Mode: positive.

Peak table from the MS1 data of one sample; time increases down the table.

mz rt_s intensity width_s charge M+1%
169.981 341 1.5e1 12 - -
102.093 341 8.1e0 9 - -
117.963 343 1.3e1 7 - -
110.021 343 2.0e1 6 - -
711.236 344 9.1e0 5 - -
201.013 344 6.1e0 4 - -
482.734 344 4.1e0 3 - -
112.963 345 9.1e0 4 - -
158.001 346 1.6e1 5 - -
493.124 346 9.1e0 5 - -
110.976 346 2.0e0 2 - -
151.942 347 3.0e0 3 - -
137.989 348 3.0e0 6 - -
144.991 348 3.0e0 4 - -
115.966 348 1.3e1 3 - -
102.091 348 1.2e1 3 - -
142.959 348 5.1e0 5 - -
110.523 348 3.0e0 4 - -
112.958 349 1.2e1 5 - -
114.975 349 1.1e1 5 - -
111.985 349 2.5e1 10 - -
154.988 349 2.2e1 14 - -
114.970 349 8.9e0 5 - -
112.018 350 2.4e1 9 - -
227.032 350 1.1e1 5 - -
111.517 350 7.1e0 3 - -
114.981 352 7.1e0 4 - -
113.015 352 5.1e0 8 - -
140.997 353 6.1e0 6 - -
100.014 353 4.1e0 6 - -
110.020 353 1.7e1 6 - -
121.031 354 1.5e1 3 - -
130.010 354 1.2e1 8 - -
182.982 354 1.4e1 5 - -
139.040 355 1.8e1 5 - -
195.914 355 4.1e0 3 - -
358.138 355 1.5e1 4 - -
142.975 355 9.1e0 5 - -
156.979 356 1.4e1 5 - -
138.972 356 4.1e0 8 - -
154.990 357 1.8e1 5 - -
115.967 357 1.6e1 6 - -
114.971 357 1.2e1 7 - -
1463.933 358 9.1e0 4 - -
169.981 358 1.4e1 4 - -
171.994 358 1.3e1 4 - -
1461.841 359 2.4e1 4 - -
158.004 361 2.2e1 8 - -
880.930 361 2.0e0 4 - -
100.512 361 1.3e1 8 - -
113.026 362 5.1e0 5 - -
1514.297 362 3.0e0 3 - -
241.893 363 9.1e0 5 - -
117.965 364 6.2e0 10 - -
171.999 366 1.4e1 3 - -
117.937 366 7.4e0 4 - -
113.015 366 5.1e0 7 - -
659.224 366 2.0e0 4 - -
208.948 367 5.1e0 5 - -
131.967 367 5.1e0 3 - -
142.989 367 5.1e0 4 - -
931.305 367 2.0e0 4 - -
115.966 368 1.4e1 9 - -
147.970 368 4.2e0 4 - -
112.964 369 1.1e1 4 - -
149.960 369 6.1e0 6 - -
110.019 369 2.3e1 3 - -
159.965 369 1.4e1 4 - -
126.966 370 7.1e0 4 - -
112.519 370 6.1e0 6 - -
114.074 370 3.0e0 4 - -
111.522 370 1.0e1 5 - -
112.961 371 1.6e1 5 - -
151.954 371 4.1e0 5 - -
158.004 371 1.8e1 3 - -
115.969 371 1.6e1 4 - -
195.915 372 5.1e0 5 - -
303.868 372 3.0e0 5 - -
172.997 373 2.0e0 4 - -
342.316 373 1.9e1 3 - -
112.017 374 3.0e1 32 - -
110.021 374 2.3e1 5 - -
154.993 375 1.9e1 7 - -
159.970 375 1.4e1 6 - -
171.993 375 1.9e1 6 - -
689.225 376 6.1e0 3 - -
113.019 376 4.1e0 5 - -
156.971 376 1.2e1 6 - -
138.969 376 3.0e0 4 - -
114.972 377 1.2e1 10 - -
176.976 377 4.1e0 6 - -
258.907 377 6.1e0 5 - -
102.033 378 5.1e0 4 - -
241.890 378 1.1e1 5 - -
432.141 378 4.1e0 5 - -
125.968 379 3.8e0 5 - -
304.900 380 5.1e0 3 - -
102.505 380 4.1e0 4 - -
145.929 380 1.4e1 3 - -
102.092 380 1.0e1 4 - -
